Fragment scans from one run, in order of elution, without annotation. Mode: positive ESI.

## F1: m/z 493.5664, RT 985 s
269.0704 157
270.0864 34
343.0667 20
381.2462 999
382.2099 193
439.1005 28
447.2679 30

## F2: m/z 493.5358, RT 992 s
243.0362 55
255.1481 76
269.0902 150
287.1860 93
337.1799 81
350.2043 66
351.1636 45
352.1591 59
381.2552 999
382.1872 226
392.2235 68
394.3686 105
419.2329 155
421.1846 67
435.2528 77
439.1350 69
447.1883 123
448.1826 54
449.3976 51
470.9643 53
471.2921 95
471.8486 67
473.3011 46
474.4575 85
475.3501 64
476.2899 106
477.2159 47
483.7406 47

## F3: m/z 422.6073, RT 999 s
134.1025 264
135.0907 37
148.1291 112
149.1273 21
162.0767 22
296.2586 65
322.2667 85
323.2943 38
336.2583 999
337.2299 359
338.2275 38
350.3082 69
351.3146 65
377.2858 49

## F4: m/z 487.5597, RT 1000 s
176.1780 109
191.1176 159
213.0531 107
260.9730 169
287.1973 146
303.1343 123
305.1113 999
315.0535 107
319.1292 101
322.1794 131
333.1966 102
337.0533 223
359.0755 120
376.1170 129
415.1614 106
416.3034 160
426.3997 189
429.3461 158
430.2874 206
441.1478 268
443.2278 114
445.2617 613
445.8075 106
446.1371 130
469.4915 140
471.3354 275
485.3653 349
486.0469 105

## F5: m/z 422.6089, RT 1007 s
134.1177 118
148.1100 119
162.1589 23
195.0846 25
296.1623 22
322.2307 76
323.2550 28
336.2597 999
337.2701 325
338.3391 35
350.2357 132
351.2896 60
364.3077 32
377.2018 23

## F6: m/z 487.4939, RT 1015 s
213.1223 158
264.1335 301
292.1048 143
305.0573 757
345.2481 259
347.1927 220
349.1682 150
358.2094 107
367.2821 104
373.2440 117
399.2197 132
425.2571 146
426.0993 195
426.4247 119
427.3568 173
429.2722 595
431.2977 280
439.3230 123
441.3064 201
442.2143 209
443.1815 140
445.2822 999
448.4286 142
467.2111 236
469.3230 198
471.2892 304
476.2406 101
485.3091 609

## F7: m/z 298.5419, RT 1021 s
129.0216 204
149.9594 290
186.2092 543
198.9282 410
237.0271 999
238.1334 657
241.3028 571
251.1781 845
252.7298 40
253.1778 275
254.1138 151
261.0204 169
263.1785 439
270.3024 688
281.0843 778

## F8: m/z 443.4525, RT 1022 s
158.9474 125
227.2042 119
259.0242 146
261.0759 999
275.0818 262
283.1971 256
306.7262 133
308.2722 178
309.2539 165
311.1996 178
315.1385 372
329.2198 126
339.1797 140
367.3296 122
374.1960 262
375.1639 178
383.2296 126
385.2735 589
387.2259 187
397.3227 163
403.0754 141
415.1097 183
423.3629 168
424.1943 178
425.1962 445
426.2225 242
427.2609 278
441.3506 252

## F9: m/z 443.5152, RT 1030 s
159.0259 116
188.1638 128
191.0519 122
201.2381 90
215.1117 109
243.0238 88
245.1780 98
261.1024 999
287.0841 132
300.8030 90
311.3276 239
325.3628 98
331.1417 87
367.2569 217
371.1809 151
374.1311 343
383.3324 115
384.3015 110
385.3344 310
387.1156 110
397.2940 160
401.1097 115
414.2575 108
424.2958 203
425.0916 202
426.2818 124
427.2191 136
441.2677 263

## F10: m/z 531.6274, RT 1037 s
195.0913 90
217.2532 65
265.2036 109
299.1466 78
315.1685 109
330.2412 121
335.1399 68
349.1396 999
360.0648 87
385.3030 67
389.2717 72
414.7718 80
426.4279 98
443.2872 67
454.1781 111
457.0477 66
473.3408 295
483.2719 67
485.2571 65
486.0846 72
487.2675 299
489.2701 164
490.1739 82
505.4202 69
513.3264 133
514.5037 178
515.2946 290
521.1844 119

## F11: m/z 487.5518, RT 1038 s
229.0728 88
264.1035 122
305.1080 999
306.0967 195
314.1780 98
315.1553 115
337.0872 76
341.1135 113
344.1849 90
356.1093 127
359.2567 172
389.0398 78
427.4007 102
429.2150 348
431.2918 106
439.2934 94
441.2726 213
442.1001 85
445.2675 495
467.3669 130
468.3161 113
469.3519 292
470.4225 90
471.0825 130
471.3623 120
477.2159 91
478.3226 108
485.3736 389

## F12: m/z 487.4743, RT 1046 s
210.1057 117
244.1714 133
264.1343 400
292.9916 96
305.1125 999
306.0562 150
312.3331 124
315.1028 151
360.9203 100
383.1156 97
409.4299 113
413.3733 110
415.3661 111
429.3307 369
430.2726 102
438.3344 98
441.2160 368
442.1718 158
443.1650 122
443.3467 127
445.2761 474
446.2385 147
447.2987 215
466.3045 147
469.2808 232
470.3078 197
471.2019 222
485.3109 402

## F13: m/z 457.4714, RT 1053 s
230.0769 157
239.1095 154
261.1740 190
265.2120 179
266.1490 285
287.1634 257
294.1509 185
301.2111 193
311.0780 169
327.7362 205
328.2114 766
328.7031 219
329.1784 999
330.1804 173
337.1253 366
338.2059 168
393.7341 166
399.3810 204
401.2588 417
408.2784 155
421.7912 310
422.3325 248
429.2490 439
435.7757 155
436.2809 240
438.3179 220
441.2365 210
449.3034 345

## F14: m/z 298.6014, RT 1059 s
133.0527 500
154.9279 137
159.2095 273
173.1136 256
197.1146 102
211.0839 231
217.8655 160
239.1511 211
250.8032 147
256.2242 220
257.0546 393
273.7656 557
276.2094 999
279.2719 252
283.9591 197
285.0515 103
289.0230 274
295.0855 368
296.1208 96

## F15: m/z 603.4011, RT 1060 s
173.0395 266
217.1360 460
265.1854 999
275.2198 512
305.7606 260
339.2244 347
364.2718 297
404.3654 268
416.2916 500
467.1884 263
475.1257 415
479.7451 281
483.2960 439
527.4058 378
528.3315 396
529.2881 288
529.4987 352
559.3583 289
561.2366 557
562.9678 276
578.5947 328
580.4084 366
584.2712 496
585.1094 441
585.9865 273
593.0662 363
593.7330 576
599.2837 273

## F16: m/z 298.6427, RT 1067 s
113.1130 414
133.0531 261
186.8969 406
196.2120 418
198.9043 434
199.9464 505
225.1156 350
234.1783 304
244.0531 405
256.1269 356
270.3088 545
281.0809 391
283.9279 255
296.8536 999

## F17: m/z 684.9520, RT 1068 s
282.2785 55
429.0378 37
630.5945 33
648.6226 93
649.6146 36
666.6383 999
667.6021 468
668.5941 152

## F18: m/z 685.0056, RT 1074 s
282.3066 48
429.0578 22
630.6387 26
648.5790 69
649.5804 49
666.6512 999
667.0153 28
667.6031 448
668.5798 126

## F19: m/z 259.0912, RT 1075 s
100.1101 89
170.9278 71
173.9601 787
212.2164 108
215.9302 263
217.9271 70
226.1706 122
230.1942 267
233.8140 999
234.9292 366
235.8364 607
236.2402 81
239.0188 97
240.1987 160
240.8610 326
241.8440 530
243.8316 357
248.7348 158
252.7862 132
253.9245 90

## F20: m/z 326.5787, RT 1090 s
137.1468 51
184.2057 66
185.0844 56
186.2034 999
187.1971 128
201.0789 57
243.8580 73
244.8811 360
268.0254 54
269.1138 47
271.1947 43
286.7978 41
290.9759 43
302.6744 69
303.7936 81
310.9796 73
313.8967 103
321.7112 44
324.2767 57

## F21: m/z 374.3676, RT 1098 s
244.9658 20
274.0724 935
275.0698 125
318.0538 999
319.0693 139
355.1874 24
356.2311 26

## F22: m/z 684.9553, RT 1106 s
282.2942 61
429.0542 24
630.5281 24
648.5856 83
649.6553 33
650.5875 27
666.6467 999
667.5946 497
668.5804 141

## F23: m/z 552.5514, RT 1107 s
359.9201 145
361.8784 999
362.8539 126
471.6760 95
474.3319 62
474.7758 74
476.5409 47
480.2372 50
489.6936 64
490.2149 61
490.5216 64
491.0104 147
491.5515 177
491.9012 146
492.4009 172
492.7130 72
493.1671 196
493.5856 113
493.8846 49
495.4117 57
507.7110 46
520.0405 57
521.1353 71
522.7241 46
523.1671 110
523.6140 141
524.0095 116
550.7485 59

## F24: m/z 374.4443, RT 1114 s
274.0994 991
275.0804 157
318.0363 999
319.0471 142
349.7795 24
355.1570 32

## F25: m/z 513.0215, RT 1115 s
434.2000 482
455.3256 342
473.0947 394
473.4143 324
484.7244 962
485.7085 817
486.1791 910
486.4111 326
486.8587 412
487.1626 357
489.5957 322
490.9044 400
491.2523 999
491.9840 860
492.3078 571
492.8535 997
493.1299 616
493.6011 330
494.5328 674
495.0858 384
495.3395 383
495.7829 404
496.1408 626
503.9793 491
504.5620 366
505.7070 401
507.0587 486
509.7510 392

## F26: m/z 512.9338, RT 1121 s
455.1594 480
471.6906 391
473.5179 521
474.2426 641
483.6762 366
484.7544 631
485.1433 432
485.7077 959
486.3385 623
486.9452 496
489.6793 436
490.0340 524
490.4825 788
491.0439 999
491.5753 806
492.1504 949
492.5066 657
492.8811 941
504.1984 366
504.5141 446
504.9037 487
505.2628 508
505.7045 484
506.2141 460
506.8260 486
507.7564 378
509.5559 460
509.9767 428

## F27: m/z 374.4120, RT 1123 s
274.0652 937
275.0760 156
318.0521 999
319.0244 109

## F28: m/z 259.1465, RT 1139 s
158.1074 45
173.9872 474
189.9445 104
213.0213 55
214.0176 65
215.8674 44
216.9822 155
218.0157 121
228.9472 62
230.9292 149
233.8178 137
234.7381 70
235.8015 999
236.8841 110
237.9120 54
240.0824 47
241.8684 346
249.9640 42

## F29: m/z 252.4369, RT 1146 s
115.9824 56
127.9595 41
155.1469 166
159.9662 68
164.1610 101
178.0334 337
192.0461 999
205.9955 441
208.9593 123
218.0533 72
223.9799 81
225.0524 37
230.8343 94
232.0203 21
233.0842 112
235.0216 113

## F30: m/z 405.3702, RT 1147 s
133.1023 104
170.9925 88
185.0710 53
189.1138 56
198.9909 619
200.9281 166
210.9904 86
212.9818 230
214.9205 47
238.9445 89
266.9952 200
280.9875 224
282.0740 75
283.0474 136
294.8462 65
302.9904 62
318.9811 64
348.9642 57
361.0462 109
361.9709 48
364.2452 52
377.1815 46
378.9632 50
386.7801 146
387.1134 999
388.0911 260
389.1460 763
402.7151 46

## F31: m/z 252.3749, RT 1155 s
116.0582 86
123.1639 49
141.1103 34
164.1473 29
178.0555 628
192.0827 999
206.0546 427
206.9598 69
211.8345 62
216.1778 124
223.8341 25
232.1315 135
233.8337 74
234.9277 77
247.8656 48

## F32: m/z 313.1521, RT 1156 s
103.0244 395
109.1052 648
121.0723 222
123.1374 324
137.1156 366
139.1145 260
149.1780 456
151.1415 352
155.0530 223
165.2094 317
177.1781 384
187.0523 229
190.1467 238
197.1155 488
232.0217 373
239.1904 999
253.0663 271
257.3224 733
258.2820 406
267.2404 260
270.2719 390
274.7407 290
285.8974 437
290.7490 286
294.7699 257
297.1468 539
308.7404 231
310.8354 932

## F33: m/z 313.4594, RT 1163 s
103.0235 617
106.8961 264
109.0514 814
117.1372 288
137.0659 276
144.1474 250
165.1522 487
201.1264 290
219.2425 334
220.1153 426
220.9594 626
245.1890 460
249.0902 430
250.2092 418
257.2017 999
258.2495 267
264.1155 533
270.1464 256
288.7719 405
291.6783 724
292.1185 273
293.8360 744
294.0670 332
294.9324 381
296.0842 298
299.2742 314
300.3663 303
311.2723 691

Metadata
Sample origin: Fungi
Instrument: amaZon X
Preparation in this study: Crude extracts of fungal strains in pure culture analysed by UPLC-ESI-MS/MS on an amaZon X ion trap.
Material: crude extract of pure fungal culture
Setting: root endosphere isolate
Method: UPLC-ESI-MS/MS, amaZon X
Data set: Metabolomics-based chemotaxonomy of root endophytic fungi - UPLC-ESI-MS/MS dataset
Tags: Endophytes, Fungi
Accession: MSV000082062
